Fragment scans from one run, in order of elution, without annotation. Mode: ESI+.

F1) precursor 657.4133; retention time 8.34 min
Peak m/z	Abundance
339.184	1.00
340.187	0.27
357.195	0.20
341.195	0.05
358.200	0.05
655.396	0.05
296.197	0.03
202.076	0.02
355.178	0.02

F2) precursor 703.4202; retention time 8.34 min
Peak m/z	Abundance
356.188	1.00
703.420	0.97
701.439	0.60
339.184	0.57
357.193	0.39
340.187	0.12
386.234	0.12
193.101	0.10
355.178	0.09
385.229	0.08
371.210	0.06
358.197	0.06
387.208	0.05
387.240	0.05

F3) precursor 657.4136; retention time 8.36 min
Peak m/z	Abundance
339.184	1.00
340.187	0.22
357.195	0.21
341.193	0.04
358.200	0.03
655.400	0.03
296.198	0.03
355.179	0.02

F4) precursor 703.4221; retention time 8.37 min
Peak m/z	Abundance
701.436	1.00
703.426	0.60
356.187	0.38
339.185	0.35
386.235	0.18
385.224	0.18
387.243	0.17
357.192	0.15
644.012	0.12
355.179	0.11
371.217	0.10
338.172	0.08
700.428	0.08
369.197	0.06

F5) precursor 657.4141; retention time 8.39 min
Peak m/z	Abundance
339.184	1.00
340.187	0.24
357.195	0.22
341.192	0.04
358.199	0.04
296.199	0.04
655.398	0.03

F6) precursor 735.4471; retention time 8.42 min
Peak m/z	Abundance
735.446	1.00
356.187	0.71
371.211	0.49
357.192	0.30
184.053	0.21
372.213	0.12
313.262	0.10
387.208	0.09
733.432	0.08
193.100	0.06
361.267	0.05
339.279	0.04
401.230	0.04
355.178	0.03

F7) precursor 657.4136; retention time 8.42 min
Peak m/z	Abundance
339.184	1.00
355.180	0.41
338.177	0.33
655.395	0.25
340.185	0.22
357.195	0.20
356.182	0.15
657.416	0.14
341.195	0.10
337.164	0.09
654.386	0.04
309.168	0.04
255.120	0.04
296.200	0.04

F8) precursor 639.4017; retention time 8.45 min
Peak m/z	Abundance
324.196	1.00
639.399	0.49
637.387	0.48
323.187	0.42
339.183	0.39
338.177	0.34
325.199	0.24
322.180	0.08
340.188	0.07
356.188	0.06
357.198	0.05
184.868	0.05
341.196	0.04
229.107	0.04

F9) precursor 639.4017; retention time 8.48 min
Peak m/z	Abundance
637.387	1.00
639.401	0.89
322.180	0.34
338.176	0.23
324.195	0.19
323.184	0.17
339.182	0.11
356.190	0.09
325.200	0.05
311.286	0.04
355.180	0.04
283.253	0.03
337.171	0.03
500.483	0.03

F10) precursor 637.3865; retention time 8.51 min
Peak m/z	Abundance
635.149	1.00
634.150	0.90
637.387	0.74
338.179	0.08
339.186	0.07
323.187	0.07
322.181	0.06
311.285	0.04
283.250	0.03
184.055	0.03
611.401	0.03
635.385	0.03
184.866	0.03
162.883	0.02

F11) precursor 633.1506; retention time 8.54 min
Peak m/z	Abundance
633.151	1.00
357.057	0.01
299.194	0.01
173.112	0.01
355.061	0.01
175.089	0.01
322.181	0.01
318.209	0.01
205.100	0.01
338.176	0.01
143.059	0.01
145.079	0.01
184.866	0.01
201.109	0.01

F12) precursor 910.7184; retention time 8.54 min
Peak m/z	Abundance
910.717	1.00
104.077	0.12
132.076	0.05
207.979	0.03
908.701	0.03
184.055	0.03
667.606	0.03
548.540	0.03
908.589	0.03
668.604	0.02
361.266	0.02
423.216	0.02
339.179	0.02
768.593	0.02

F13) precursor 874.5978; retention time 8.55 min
Peak m/z	Abundance
207.980	1.00
874.597	0.33
667.599	0.26
668.609	0.14
813.583	0.12
787.565	0.12
872.652	0.11
184.052	0.09
689.585	0.08
814.580	0.08
788.566	0.08
685.608	0.07
690.592	0.07
71.049	0.06

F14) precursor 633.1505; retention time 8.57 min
Peak m/z	Abundance
633.148	1.00
321.174	0.13
184.869	0.04
205.101	0.04
145.074	0.03
299.189	0.03
338.178	0.03
147.091	0.03
175.091	0.03
163.087	0.03
219.119	0.03
253.145	0.03
109.034	0.03
121.075	0.03

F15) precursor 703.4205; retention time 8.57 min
Peak m/z	Abundance
701.436	1.00
703.419	0.67
356.187	0.52
339.184	0.49
357.194	0.20
355.179	0.18
700.424	0.12
193.101	0.10
387.201	0.09
669.405	0.09
203.049	0.08
369.190	0.07
670.381	0.07
358.194	0.05

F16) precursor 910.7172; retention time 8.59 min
Peak m/z	Abundance
910.719	1.00
104.076	0.08
132.075	0.04
184.052	0.03
892.601	0.03
339.186	0.02
768.591	0.02
390.021	0.02
908.720	0.02
667.601	0.02
207.980	0.02
107.058	0.01
341.194	0.01
466.712	0.01

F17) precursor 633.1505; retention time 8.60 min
Peak m/z	Abundance
633.150	1.00
315.181	0.06
133.077	0.05
283.190	0.05
630.419	0.05
301.203	0.04
615.438	0.04
165.069	0.04
265.178	0.04
119.058	0.04
227.127	0.04
147.094	0.04
583.415	0.04
229.109	0.04

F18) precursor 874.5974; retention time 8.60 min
Peak m/z	Abundance
207.980	1.00
874.596	0.47
667.604	0.22
787.566	0.16
689.584	0.13
872.664	0.13
668.610	0.12
686.619	0.12
813.575	0.11
685.610	0.08
184.051	0.07
113.103	0.07
687.615	0.07
146.956	0.07

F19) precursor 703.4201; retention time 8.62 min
Peak m/z	Abundance
703.418	1.00
356.187	0.80
357.194	0.36
701.441	0.33
339.182	0.19
355.180	0.15
193.100	0.11
369.193	0.10
203.048	0.07
340.190	0.07
358.194	0.05
644.018	0.05
371.216	0.04
671.399	0.04

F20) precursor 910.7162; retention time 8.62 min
Peak m/z	Abundance
910.719	1.00
104.077	0.11
132.074	0.04
667.605	0.04
184.052	0.03
390.021	0.02
908.633	0.02
133.078	0.02
908.574	0.02
283.007	0.02
339.187	0.02
361.260	0.01
565.576	0.01
711.533	0.01

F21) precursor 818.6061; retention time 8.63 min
Peak m/z	Abundance
759.533	1.00
818.609	0.73
760.532	0.57
146.956	0.35
635.540	0.26
184.053	0.24
761.539	0.22
71.049	0.12
636.535	0.10
613.561	0.10
614.559	0.09
85.068	0.07
86.061	0.06
339.185	0.06

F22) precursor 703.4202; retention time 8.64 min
Peak m/z	Abundance
703.420	1.00
701.437	0.97
356.186	0.72
357.191	0.28
339.185	0.28
355.181	0.16
369.197	0.13
340.187	0.11
700.426	0.11
193.098	0.11
203.047	0.09
644.009	0.09
387.208	0.06
261.093	0.06

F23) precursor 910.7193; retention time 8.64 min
Peak m/z	Abundance
910.719	1.00
104.075	0.08
132.075	0.05
768.585	0.02
769.603	0.02
207.980	0.02
667.604	0.02
709.505	0.02
668.599	0.02
908.688	0.02
184.056	0.02
907.626	0.01
390.026	0.01
627.463	0.01

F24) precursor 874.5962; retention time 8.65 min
Peak m/z	Abundance
207.980	1.00
874.598	0.39
667.604	0.30
668.607	0.10
787.564	0.09
689.584	0.09
872.649	0.08
120.937	0.08
813.576	0.08
184.052	0.06
690.598	0.05
788.567	0.05
814.599	0.05
687.615	0.05

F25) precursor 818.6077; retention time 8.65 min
Peak m/z	Abundance
759.532	1.00
818.604	0.82
760.535	0.58
184.052	0.33
635.538	0.29
761.543	0.28
146.957	0.27
636.538	0.19
613.553	0.12
614.558	0.08
107.055	0.06
285.801	0.06
437.184	0.06
637.558	0.06

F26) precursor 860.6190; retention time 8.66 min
Peak m/z	Abundance
860.618	1.00
482.357	0.62
104.076	0.55
184.053	0.37
447.279	0.30
483.363	0.19
544.312	0.16
464.349	0.10
448.282	0.08
796.622	0.08
842.600	0.07
419.249	0.06
484.347	0.05
449.284	0.05

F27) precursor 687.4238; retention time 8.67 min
Peak m/z	Abundance
687.424	1.00
672.403	0.15
673.403	0.09
502.265	0.07
685.407	0.05
517.289	0.03
503.269	0.02
323.185	0.02
472.256	0.01
518.289	0.01
355.176	0.01
339.182	0.01
674.411	0.01
369.192	0.01

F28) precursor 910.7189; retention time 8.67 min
Peak m/z	Abundance
910.715	1.00
104.077	0.13
390.026	0.05
132.075	0.03
908.725	0.02
667.603	0.02
668.610	0.02
184.055	0.02
770.598	0.01
769.585	0.01
337.170	0.01
237.091	0.01
72.993	0.01
518.668	0.01

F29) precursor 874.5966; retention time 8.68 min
Peak m/z	Abundance
207.979	1.00
874.598	0.35
667.603	0.30
668.608	0.14
813.581	0.11
872.650	0.10
787.567	0.09
184.054	0.09
814.581	0.08
686.610	0.07
690.586	0.07
689.585	0.07
120.938	0.07
685.613	0.06

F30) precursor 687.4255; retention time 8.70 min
Peak m/z	Abundance
687.423	1.00
685.409	0.48
672.400	0.15
673.404	0.08
339.183	0.07
355.183	0.07
500.249	0.07
370.202	0.05
502.267	0.05
369.191	0.05
515.279	0.05
670.392	0.04
667.397	0.04
653.382	0.03

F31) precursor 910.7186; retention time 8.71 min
Peak m/z	Abundance
910.719	1.00
104.076	0.14
184.050	0.03
768.590	0.03
709.508	0.03
667.599	0.03
132.077	0.03
908.697	0.02
892.595	0.02
668.601	0.02
184.865	0.02
360.311	0.02
908.587	0.02
548.540	0.02

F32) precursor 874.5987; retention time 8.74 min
Peak m/z	Abundance
207.980	1.00
874.598	0.43
667.603	0.28
668.612	0.18
689.588	0.17
813.581	0.16
872.647	0.13
686.613	0.12
787.567	0.11
685.617	0.09
788.573	0.08
690.588	0.06
814.581	0.05
707.592	0.05

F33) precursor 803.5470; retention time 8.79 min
Peak m/z	Abundance
184.052	1.00
413.259	0.42
185.059	0.09
414.264	0.09
800.650	0.07
415.308	0.06
799.652	0.04
301.128	0.04
186.060	0.04
196.056	0.04
107.056	0.03
667.602	0.03
219.188	0.03
392.294	0.03

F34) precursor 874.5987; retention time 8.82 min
Peak m/z	Abundance
207.980	1.00
874.596	0.37
667.606	0.32
668.606	0.17
787.564	0.14
813.582	0.12
685.614	0.12
872.655	0.11
686.622	0.10
120.939	0.10
689.601	0.09
690.593	0.09
814.584	0.09
184.053	0.08

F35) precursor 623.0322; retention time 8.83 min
Peak m/z	Abundance
623.032	1.00
540.004	0.75
477.985	0.27
558.017	0.24
475.989	0.15
455.982	0.14
393.963	0.14
541.006	0.10
413.969	0.10
331.946	0.08
415.967	0.07
351.950	0.06
289.931	0.05
457.979	0.05

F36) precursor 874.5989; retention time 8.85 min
Peak m/z	Abundance
207.980	1.00
874.601	0.36
667.604	0.33
668.608	0.20
787.563	0.18
813.578	0.14
689.590	0.13
184.054	0.09
686.617	0.09
690.585	0.09
872.658	0.08
85.067	0.08
788.566	0.07
814.578	0.06

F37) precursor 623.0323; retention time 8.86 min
Peak m/z	Abundance
623.032	1.00
540.005	0.79
477.985	0.30
558.016	0.27
393.964	0.19
475.991	0.16
455.983	0.16
415.966	0.10
541.007	0.10
413.971	0.09
331.945	0.09
351.952	0.06
457.976	0.04
395.956	0.04

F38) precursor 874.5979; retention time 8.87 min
Peak m/z	Abundance
207.980	1.00
874.597	0.48
667.602	0.26
668.603	0.16
787.563	0.15
872.663	0.13
813.584	0.12
689.582	0.12
120.939	0.10
184.055	0.09
686.617	0.09
788.572	0.08
814.586	0.07
127.122	0.05

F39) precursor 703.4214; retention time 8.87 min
Peak m/z	Abundance
703.416	1.00
701.440	0.57
356.188	0.33
644.011	0.28
339.184	0.19
355.184	0.19
370.199	0.15
175.052	0.13
357.195	0.11
700.419	0.11
369.199	0.10
313.261	0.09
273.095	0.08
385.229	0.08

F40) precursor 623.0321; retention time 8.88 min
Peak m/z	Abundance
623.031	1.00
540.004	0.92
477.985	0.34
558.016	0.32
475.991	0.21
455.984	0.17
393.965	0.16
413.972	0.13
415.968	0.12
541.004	0.12
331.944	0.10
351.952	0.09
289.932	0.06
457.977	0.06

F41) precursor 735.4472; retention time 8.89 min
Peak m/z	Abundance
735.445	1.00
356.187	0.24
371.212	0.19
184.052	0.16
387.207	0.14
357.192	0.11
313.262	0.10
401.224	0.09
217.064	0.06
372.211	0.06
403.236	0.05
388.209	0.05
339.279	0.05
361.264	0.04

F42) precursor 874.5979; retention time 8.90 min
Peak m/z	Abundance
207.979	1.00
874.600	0.48
667.604	0.32
668.607	0.23
787.560	0.16
872.656	0.13
689.590	0.12
813.579	0.11
814.574	0.09
788.562	0.09
686.617	0.09
208.983	0.06
99.086	0.06
690.589	0.06

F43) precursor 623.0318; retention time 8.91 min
Peak m/z	Abundance
623.032	1.00
540.004	0.76
477.985	0.29
558.016	0.25
393.963	0.21
475.990	0.19
455.983	0.13
413.970	0.13
331.943	0.12
415.967	0.12
541.005	0.09
351.951	0.07
289.931	0.06
269.923	0.05

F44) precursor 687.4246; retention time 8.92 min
Peak m/z	Abundance
687.426	1.00
672.401	0.21
685.438	0.15
673.401	0.10
502.269	0.10
623.411	0.05
369.196	0.05
184.867	0.04
517.298	0.04
123.012	0.03
207.082	0.03
355.179	0.03
563.544	0.02
346.786	0.02

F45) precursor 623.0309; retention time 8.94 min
Peak m/z	Abundance
623.032	1.00
540.004	0.79
477.986	0.34
558.015	0.24
475.990	0.19
455.982	0.16
393.964	0.15
413.969	0.13
541.007	0.11
415.965	0.09
331.944	0.07
351.951	0.06
289.931	0.06
457.980	0.05

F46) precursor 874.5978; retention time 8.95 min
Peak m/z	Abundance
207.980	1.00
874.597	0.51
667.605	0.38
668.607	0.18
872.655	0.17
813.579	0.17
787.561	0.15
689.587	0.11
690.588	0.09
686.623	0.09
120.939	0.09
814.576	0.07
685.626	0.07
184.056	0.07

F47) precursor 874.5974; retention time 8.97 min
Peak m/z	Abundance
207.979	1.00
874.594	0.40
667.605	0.29
668.608	0.19
689.583	0.11
787.573	0.11
690.588	0.11
872.654	0.10
686.616	0.10
813.577	0.10
814.580	0.07
184.053	0.07
120.938	0.06
788.572	0.06

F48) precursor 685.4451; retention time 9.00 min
Peak m/z	Abundance
685.444	1.00
653.425	0.05
683.427	0.03
654.422	0.03
655.422	0.02
355.174	0.01
682.593	0.01
184.864	0.01
284.797	0.01
369.190	0.01
223.078	0.01
256.226	0.01
325.206	0.01
683.353	0.01

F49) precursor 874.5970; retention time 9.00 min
Peak m/z	Abundance
207.980	1.00
874.595	0.38
667.602	0.29
787.560	0.15
668.604	0.12
120.939	0.10
813.583	0.09
689.594	0.09
872.649	0.07
690.585	0.06
686.610	0.05
814.584	0.05
788.570	0.05
85.066	0.05

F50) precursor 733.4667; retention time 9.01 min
Peak m/z	Abundance
321.305	1.00
184.054	0.81
733.464	0.72
313.264	0.44
339.278	0.35
325.261	0.33
322.308	0.20
383.357	0.16
731.449	0.15
326.266	0.15
361.266	0.13
406.302	0.12
419.252	0.09
308.323	0.08

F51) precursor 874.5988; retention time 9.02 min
Peak m/z	Abundance
207.980	1.00
874.597	0.44
667.604	0.31
787.560	0.18
668.608	0.17
813.581	0.16
872.651	0.10
689.579	0.09
814.586	0.07
120.938	0.07
788.564	0.06
686.614	0.06
690.585	0.06
208.985	0.05

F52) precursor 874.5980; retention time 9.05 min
Peak m/z	Abundance
207.980	1.00
874.598	0.45
667.601	0.32
668.604	0.17
689.586	0.15
872.658	0.12
787.564	0.12
788.565	0.10
686.618	0.09
813.584	0.08
120.938	0.07
690.585	0.07
814.586	0.06
685.616	0.04

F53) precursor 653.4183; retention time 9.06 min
Peak m/z	Abundance
653.418	1.00
621.392	0.13
622.393	0.05
623.410	0.02
651.408	0.01
355.180	0.01
515.354	0.01
339.183	0.01
357.190	0.01
337.172	0.01
227.108	0.01

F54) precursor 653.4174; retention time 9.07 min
Peak m/z	Abundance
653.418	1.00
621.392	0.12
622.393	0.06
623.399	0.01
515.345	0.01
339.183	0.01
651.405	0.01
161.036	0.01

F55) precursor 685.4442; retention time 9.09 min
Peak m/z	Abundance
685.445	1.00
653.416	0.05
654.428	0.03
655.429	0.02
683.436	0.02
437.185	0.01
367.160	0.01
369.162	0.01
237.096	0.01
683.349	0.01
682.565	0.01
548.374	0.01
190.882	0.01
369.194	0.01

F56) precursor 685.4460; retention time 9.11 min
Peak m/z	Abundance
685.445	1.00
653.417	0.10
654.427	0.05
184.873	0.03
284.803	0.03
655.419	0.03
295.140	0.02
683.411	0.02
369.188	0.02
683.659	0.02
355.218	0.02
355.053	0.02
269.124	0.02
367.169	0.02

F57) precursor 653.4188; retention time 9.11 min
Peak m/z	Abundance
653.418	1.00
621.392	0.22
651.404	0.09
651.358	0.07
284.802	0.05
339.184	0.05
121.075	0.04
311.138	0.04
355.176	0.04
622.382	0.03
341.150	0.03
184.862	0.03
327.973	0.03
295.140	0.03

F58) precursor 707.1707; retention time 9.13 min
Peak m/z	Abundance
707.170	1.00
704.422	0.03
644.012	0.03
313.265	0.03
339.187	0.03
356.185	0.02
348.917	0.02
209.062	0.01
705.448	0.01
184.867	0.01
357.191	0.01
495.254	0.01
705.398	0.01
340.184	0.01

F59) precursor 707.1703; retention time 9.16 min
Peak m/z	Abundance
707.170	1.00
704.418	0.01
356.056	0.01
313.264	0.01
357.059	0.01
184.867	0.01

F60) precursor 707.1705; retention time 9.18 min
Peak m/z	Abundance
707.169	1.00
313.262	0.03
644.019	0.02
705.478	0.02
705.408	0.02
437.185	0.02
235.110	0.01
339.182	0.01
369.185	0.01
179.049	0.01
341.199	0.01
252.114	0.01
284.807	0.01
189.032	0.01

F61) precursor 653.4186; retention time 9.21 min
Peak m/z	Abundance
653.418	1.00
621.392	0.10
622.393	0.05
623.404	0.01
515.347	0.01

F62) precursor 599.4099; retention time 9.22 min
Peak m/z	Abundance
313.205	1.00
599.410	0.87
241.144	0.33
299.190	0.25
215.125	0.22
314.208	0.22
259.154	0.21
239.163	0.20
125.068	0.19
281.177	0.18
107.055	0.18
175.088	0.16
213.145	0.13
149.072	0.12

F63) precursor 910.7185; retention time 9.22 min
Peak m/z	Abundance
910.718	1.00
104.077	0.14
132.076	0.05
653.417	0.02
667.608	0.02
908.766	0.02
908.538	0.02
437.194	0.02
709.495	0.02
908.714	0.01
207.984	0.01
907.468	0.01
303.970	0.01
770.622	0.01

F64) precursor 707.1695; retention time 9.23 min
Peak m/z	Abundance
707.170	1.00
653.419	0.13
237.090	0.04
705.397	0.04
284.799	0.04
313.259	0.04
293.125	0.04
144.083	0.04
705.464	0.04
209.059	0.04
373.186	0.04
357.188	0.04
339.183	0.04
181.060	0.04

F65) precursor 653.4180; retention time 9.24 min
Peak m/z	Abundance
653.417	1.00
621.391	0.12
622.395	0.05
623.402	0.01
515.348	0.01
516.351	0.01

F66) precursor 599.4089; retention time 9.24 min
Peak m/z	Abundance
599.409	1.00
313.204	0.89
281.177	0.41
241.143	0.37
259.154	0.37
149.071	0.35
175.090	0.27
125.068	0.25
299.189	0.24
215.125	0.22
581.396	0.19
314.208	0.17
353.240	0.16
213.147	0.16

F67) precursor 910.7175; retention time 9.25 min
Peak m/z	Abundance
910.718	1.00
104.076	0.17
132.076	0.08
184.053	0.03
668.611	0.03
86.063	0.02
908.562	0.02
626.432	0.02
178.081	0.02
908.714	0.02
329.151	0.02
667.606	0.02
907.764	0.02
125.074	0.02

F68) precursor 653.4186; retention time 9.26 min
Peak m/z	Abundance
653.418	1.00
621.394	0.11
622.389	0.04
623.398	0.02
515.344	0.01
123.014	0.01
355.181	0.01
339.184	0.01
237.097	0.01
161.032	0.01
517.380	0.01
235.111	0.01
235.078	0.01
346.778	0.01

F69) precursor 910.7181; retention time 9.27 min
Peak m/z	Abundance
910.719	1.00
104.077	0.15
132.077	0.04
629.236	0.03
908.712	0.03
667.607	0.02
207.976	0.02
284.804	0.02
768.596	0.02
235.116	0.02
518.398	0.02
324.993	0.02
591.277	0.02
727.597	0.02

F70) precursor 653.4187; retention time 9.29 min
Peak m/z	Abundance
653.419	1.00
621.392	0.12
622.395	0.04
623.405	0.01
341.198	0.01
355.182	0.01
338.175	0.01
651.352	0.01
356.187	0.01
485.358	0.01
651.417	0.01
193.063	0.01
181.065	0.01
353.145	0.01

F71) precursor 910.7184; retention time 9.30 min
Peak m/z	Abundance
910.717	1.00
104.076	0.11
132.076	0.04
284.800	0.02
709.522	0.02
908.711	0.02
667.610	0.02
184.053	0.01
775.536	0.01
245.131	0.01
772.630	0.01
321.306	0.01
613.535	0.01
628.240	0.01

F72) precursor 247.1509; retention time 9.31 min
Peak m/z	Abundance
124.059	1.00
148.063	0.20
125.062	0.10
107.030	0.06
118.946	0.05
133.936	0.05
165.093	0.05
105.038	0.04

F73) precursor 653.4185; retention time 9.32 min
Peak m/z	Abundance
653.418	1.00
621.391	0.09
622.394	0.03
623.402	0.01

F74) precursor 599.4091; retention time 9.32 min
Peak m/z	Abundance
599.411	1.00
313.204	0.92
281.179	0.29
314.209	0.29
125.068	0.28
259.154	0.27
175.090	0.24
299.189	0.23
241.143	0.17
263.163	0.15
300.192	0.15
239.164	0.14
215.123	0.14
173.077	0.12

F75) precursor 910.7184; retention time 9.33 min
Peak m/z	Abundance
910.718	1.00
104.077	0.12
132.075	0.04
184.052	0.03
768.592	0.02
908.742	0.02
207.981	0.02
908.604	0.02
908.697	0.02
852.582	0.02
653.413	0.02
80.912	0.01
667.591	0.01
209.064	0.01

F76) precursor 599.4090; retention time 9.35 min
Peak m/z	Abundance
313.205	1.00
599.407	0.54
314.210	0.24
259.155	0.22
125.068	0.21
107.055	0.17
215.122	0.17
149.072	0.17
239.165	0.16
281.179	0.15
263.162	0.15
299.187	0.14
597.442	0.14
241.146	0.14

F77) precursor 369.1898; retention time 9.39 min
Peak m/z	Abundance
369.191	1.00
184.867	0.44
237.094	0.23
137.070	0.18
279.141	0.15
197.060	0.14
123.054	0.10
163.051	0.09
179.085	0.09
293.122	0.09
367.265	0.09
90.944	0.09
179.044	0.09
304.007	0.09

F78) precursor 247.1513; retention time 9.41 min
Peak m/z	Abundance
124.059	1.00
148.063	0.18
107.030	0.11
125.062	0.08
165.091	0.06
83.028	0.05
189.096	0.04
149.062	0.04
136.959	0.04
203.139	0.03

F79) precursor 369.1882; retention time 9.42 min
Peak m/z	Abundance
184.867	1.00
95.052	0.31
223.080	0.31
295.135	0.28
109.071	0.27
309.160	0.27
181.060	0.26
179.082	0.26
284.280	0.25
121.072	0.24
279.136	0.23
165.030	0.22
367.188	0.22
179.046	0.21

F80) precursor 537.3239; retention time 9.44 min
Peak m/z	Abundance
365.160	1.00
499.272	0.93
309.093	0.79
253.027	0.50
310.096	0.20
421.227	0.19
500.272	0.19
366.164	0.18
282.265	0.16
422.223	0.09
271.039	0.07
256.247	0.07
254.032	0.07
184.869	0.06

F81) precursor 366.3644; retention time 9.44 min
Peak m/z	Abundance
184.869	1.00
366.363	0.92
111.052	0.74
107.058	0.69
331.327	0.59
307.135	0.59
149.109	0.57
97.070	0.55
135.089	0.52
109.071	0.51
95.053	0.49
93.039	0.44
125.070	0.44
123.087	0.43

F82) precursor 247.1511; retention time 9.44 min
Peak m/z	Abundance
124.059	1.00
148.061	0.24
107.028	0.11
165.091	0.09
125.062	0.08
150.937	0.07
189.096	0.06

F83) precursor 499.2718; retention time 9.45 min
Peak m/z	Abundance
499.271	1.00
184.869	0.11
181.063	0.06
209.058	0.06
237.094	0.06
223.080	0.04
158.941	0.03
497.198	0.03
293.125	0.03
497.258	0.03
101.034	0.03
497.385	0.03
365.193	0.03
284.804	0.03

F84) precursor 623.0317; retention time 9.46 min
Peak m/z	Abundance
623.031	1.00
540.004	0.75
477.985	0.26
558.017	0.24
393.964	0.15
475.990	0.13
455.983	0.13
415.965	0.10
413.973	0.10
541.007	0.09
331.943	0.08
351.952	0.07
457.978	0.06
289.931	0.05

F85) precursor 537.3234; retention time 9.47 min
Peak m/z	Abundance
499.272	1.00
365.160	0.78
309.094	0.75
253.027	0.68
256.249	0.44
282.266	0.43
421.224	0.28
311.285	0.23
184.868	0.23
283.256	0.20
299.298	0.20
366.164	0.19
181.065	0.14
500.271	0.14

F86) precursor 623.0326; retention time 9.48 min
Peak m/z	Abundance
623.032	1.00
540.004	0.87
477.985	0.36
558.017	0.29
393.965	0.20
475.990	0.19
455.984	0.15
413.972	0.14
415.965	0.10
331.944	0.10
541.006	0.10
351.951	0.08
353.946	0.06
457.977	0.06

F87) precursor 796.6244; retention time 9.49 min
Peak m/z	Abundance
184.053	1.00
796.624	0.13
737.549	0.08
185.056	0.06
738.549	0.04
146.958	0.03
793.659	0.03
794.664	0.02

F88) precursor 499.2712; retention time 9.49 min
Peak m/z	Abundance
499.276	1.00
181.060	0.11
162.884	0.10
123.014	0.10
184.869	0.09
197.061	0.09
497.272	0.09
205.068	0.08
251.107	0.07
239.078	0.06
284.809	0.06
457.286	0.06
137.071	0.06
195.077	0.06

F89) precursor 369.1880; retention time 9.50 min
Peak m/z	Abundance
184.867	1.00
367.197	0.61
179.081	0.46
331.178	0.32
209.027	0.29
162.882	0.29
235.074	0.28
283.255	0.28
165.034	0.27
307.137	0.27
307.173	0.24
284.999	0.23
311.133	0.23
181.057	0.23

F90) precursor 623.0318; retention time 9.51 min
Peak m/z	Abundance
623.032	1.00
540.004	0.73
477.985	0.26
558.017	0.26
475.989	0.17
393.964	0.16
455.983	0.15
415.967	0.09
413.971	0.08
541.008	0.07
331.948	0.07
351.951	0.05
289.930	0.04
373.955	0.04

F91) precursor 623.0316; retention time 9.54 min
Peak m/z	Abundance
623.032	1.00
540.004	0.78
477.985	0.31
558.015	0.25
455.983	0.15
393.964	0.14
475.991	0.14
541.007	0.10
415.966	0.09
413.971	0.09
331.944	0.09
289.931	0.06
351.952	0.05
457.981	0.05

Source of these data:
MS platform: maXis
Study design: Extracts of soft corals of the genus Lobophytum collected at Sabang Island were profiled by LC-MS/MS for diterpenes (cembranoids) and analysed by molecular networking.
Run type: standard
Dataset: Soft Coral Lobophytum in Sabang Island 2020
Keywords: Soft Coral, Diterpene, Cembranoids
Repository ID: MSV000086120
